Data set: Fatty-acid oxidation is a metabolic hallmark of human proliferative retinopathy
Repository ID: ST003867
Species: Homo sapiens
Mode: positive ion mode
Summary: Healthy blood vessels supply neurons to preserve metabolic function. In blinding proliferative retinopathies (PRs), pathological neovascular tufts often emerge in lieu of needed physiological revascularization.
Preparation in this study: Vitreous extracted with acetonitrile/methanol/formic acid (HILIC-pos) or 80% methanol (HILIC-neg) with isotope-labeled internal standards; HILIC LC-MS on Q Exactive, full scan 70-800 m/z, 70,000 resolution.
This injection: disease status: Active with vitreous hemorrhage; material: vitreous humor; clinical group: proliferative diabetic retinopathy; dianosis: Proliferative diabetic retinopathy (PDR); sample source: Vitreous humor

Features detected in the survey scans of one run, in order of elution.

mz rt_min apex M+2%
282.097 2.81 1.5e5 -
482.405 2.83 2.0e5 -
251.185 2.83 1.8e5 -
117.091 2.84 2.3e5 -
125.071 2.84 1.8e5 -
214.084 2.84 1.1e5 -
156.102 2.85 2.8e5 -
248.092 2.85 1.6e5 -
341.997 2.85 1.6e5 -
419.975 2.85 1.4e5 -
151.006 2.86 1.4e6 -
149.027 2.86 2.2e5 -
197.988 2.87 4.0e5 -
123.080 2.90 3.2e5 -
468.389 2.90 2.3e5 -
181.097 2.90 1.2e5 -
193.143 2.91 3.6e5 -
245.095 2.92 1.9e5 -
282.082 2.93 5.4e5 -
232.027 2.93 1.6e5 -
301.004 2.95 3.0e5 -
259.092 2.95 3.9e5 -
123.080 2.96 1.6e5 -
195.032 2.96 1.2e5 -
192.032 2.97 4.7e5 -
234.097 2.97 4.2e5 -
370.083 2.97 3.0e5 -
153.002 2.97 1.6e5 -
295.048 2.98 5.1e5 -
195.088 2.99 1.9e6 -
200.988 2.99 3.1e5 -
152.005 2.99 2.4e5 -
120.011 3.00 5.1e5 -
372.129 3.02 1.2e6 -
181.053 3.02 1.0e6 4
191.055 3.03 2.6e5 -
199.063 3.04 4.3e5 -
224.030 3.04 1.4e5 -
373.132 3.05 2.0e5 -
143.034 3.06 1.8e5 -
173.044 3.07 2.7e5 -
234.043 3.08 1.3e5 -
127.050 3.09 1.7e6 -
124.043 3.09 8.7e5 -
197.128 3.09 2.9e5 -
172.097 3.09 2.8e5 -
132.102 3.09 1.4e5 -
211.144 3.10 7.7e5 -
165.112 3.10 1.2e5 -
277.118 3.11 3.3e5 -
154.086 3.12 2.1e5 -
220.112 3.12 1.3e5 -
200.092 3.13 6.5e5 -
166.053 3.13 4.6e5 -
218.102 3.13 1.4e5 -
260.059 3.14 1.7e5 -
85.076 3.15 7.9e5 -
90.055 3.17 2.2e5 -
184.097 3.18 3.5e5 -
202.107 3.19 9.8e5 -
220.125 3.21 1.7e5 -
332.134 3.21 1.2e5 -
123.080 3.22 1.3e5 -
114.031 3.22 1.3e5 -
259.189 3.22 5.9e5 -
113.036 3.22 1.3e5 -
88.039 3.22 1.3e5 -
246.080 3.22 1.2e5 -
144.102 3.23 1.4e5 -
246.097 3.24 1.5e5 -
245.077 3.25 1.1e6 -
232.027 3.25 1.5e5 -
168.065 3.26 3.1e5 -
216.147 3.26 1.3e5 -
194.048 3.27 5.0e5 -
114.055 3.27 3.6e5 -
133.049 3.28 2.8e5 -
130.050 3.29 3.8e5 -
156.065 3.29 1.6e5 -
318.135 3.29 2.8e5 -
224.091 3.29 2.1e5 -
152.065 3.32 2.1e5 -
174.136 3.32 1.8e5 -
153.127 3.34 2.9e5 -
135.117 3.34 1.4e5 -
130.086 3.36 2.0e5 -
399.022 3.39 1.4e5 -
182.081 3.40 2.2e5 -
167.056 3.42 9.8e5 -
150.068 3.42 6.9e5 -
185.117 3.42 1.2e5 -
166.086 3.43 2.2e5 -
85.076 3.44 2.8e5 -
120.081 3.45 1.2e5 -
370.078 3.46 3.6e5 -
272.060 3.47 9.9e5 -
265.108 3.48 1.6e6 32
249.077 3.48 6.9e5 -
160.097 3.48 4.7e5 -
142.086 3.48 2.5e5 -
369.081 3.48 1.9e5 -
248.081 3.48 1.7e5 -
100.076 3.49 1.7e6 -
231.067 3.49 7.4e5 -
237.023 3.49 4.7e5 -
273.077 3.49 2.4e5 -
271.064 3.49 2.3e5 -
203.072 3.49 2.2e5 -
161.092 3.49 1.8e5 -
230.071 3.49 1.8e5 -
159.046 3.49 5.3e5 -
430.099 3.49 1.8e5 -
294.135 3.49 1.3e5 -
72.081 3.50 2.6e5 -
192.102 3.50 1.3e5 -
236.027 3.51 1.2e5 -
208.064 3.52 2.5e5 -
111.020 3.53 6.4e5 -
144.065 3.53 2.7e5 -
526.431 3.53 1.7e5 -
201.025 3.53 1.4e5 -
254.102 3.54 4.0e5 -
140.996 3.54 2.0e5 -
267.123 3.54 1.4e5 -
219.113 3.54 1.4e5 -
238.107 3.55 3.1e5 -
205.097 3.55 1.7e5 -
512.416 3.56 2.1e5 -
147.084 3.56 1.6e5 -
209.128 3.56 1.4e5 -
139.988 3.57 3.6e5 -
230.102 3.58 1.5e5 -
184.985 3.59 7.4e5 -
141.983 3.59 1.5e5 -
197.067 3.59 1.5e5 -
208.097 3.59 1.4e5 -
345.110 3.60 1.1e6 -
344.113 3.60 2.8e5 -
186.981 3.60 2.8e5 -
73.040 3.60 1.3e5 -
227.139 3.61 1.6e5 -
280.120 3.61 1.3e5 -
143.959 3.62 1.7e5 -
116.045 3.63 9.6e5 -
159.051 3.63 1.4e6 -
114.055 3.63 3.8e5 -
156.102 3.63 2.6e5 -
346.113 3.63 2.3e5 -
255.078 3.63 1.2e5 -
133.049 3.64 1.8e6 -
114.091 3.64 1.3e6 -
211.071 3.64 1.2e6 -
74.060 3.64 8.5e5 -
97.028 3.64 7.0e5 -
181.061 3.64 3.9e5 -
112.076 3.64 1.4e5 -
156.077 3.65 6.1e5 -
351.066 3.65 3.1e5 -
115.039 3.66 1.2e6 -
269.074 3.66 3.4e5 -
245.983 3.66 1.9e5 -
116.047 3.66 1.3e5 -
157.061 3.68 8.3e5 -
128.070 3.68 4.1e5 -
651.145 3.69 4.0e5 27
188.092 3.69 1.5e5 -
208.099 3.69 1.4e5 -
616.177 3.70 1.5e6 8
197.128 3.70 6.0e5 -
669.180 3.70 2.7e5 28
251.077 3.70 1.6e5 -
614.181 3.70 1.3e5 -
137.046 3.71 3.5e5 -
217.988 3.71 1.4e5 -
324.146 3.74 1.5e5 -
170.081 3.77 4.5e5 -
215.139 3.77 1.3e5 -
129.066 3.79 2.0e5 -
116.070 3.80 4.6e5 -
302.123 3.81 5.7e5 -
227.077 3.81 2.3e5 -
194.066 3.81 1.6e5 -
262.092 3.82 3.0e5 -
226.082 3.82 1.9e5 -
153.041 3.84 5.8e5 -
310.092 3.84 2.7e5 -
458.202 3.85 1.2e5 -
198.062 3.86 6.4e5 -
296.115 3.87 1.0e6 -
206.102 3.87 3.9e5 -
295.118 3.88 2.9e5 -
249.023 3.88 1.4e5 -
284.060 3.88 1.2e5 -
158.081 3.89 2.0e5 -
301.074 3.89 1.8e5 -
124.087 3.90 1.2e6 -
90.055 3.90 8.2e5 -
302.071 3.90 7.6e5 -
132.065 3.90 4.2e5 -
267.034 3.90 1.3e5 -
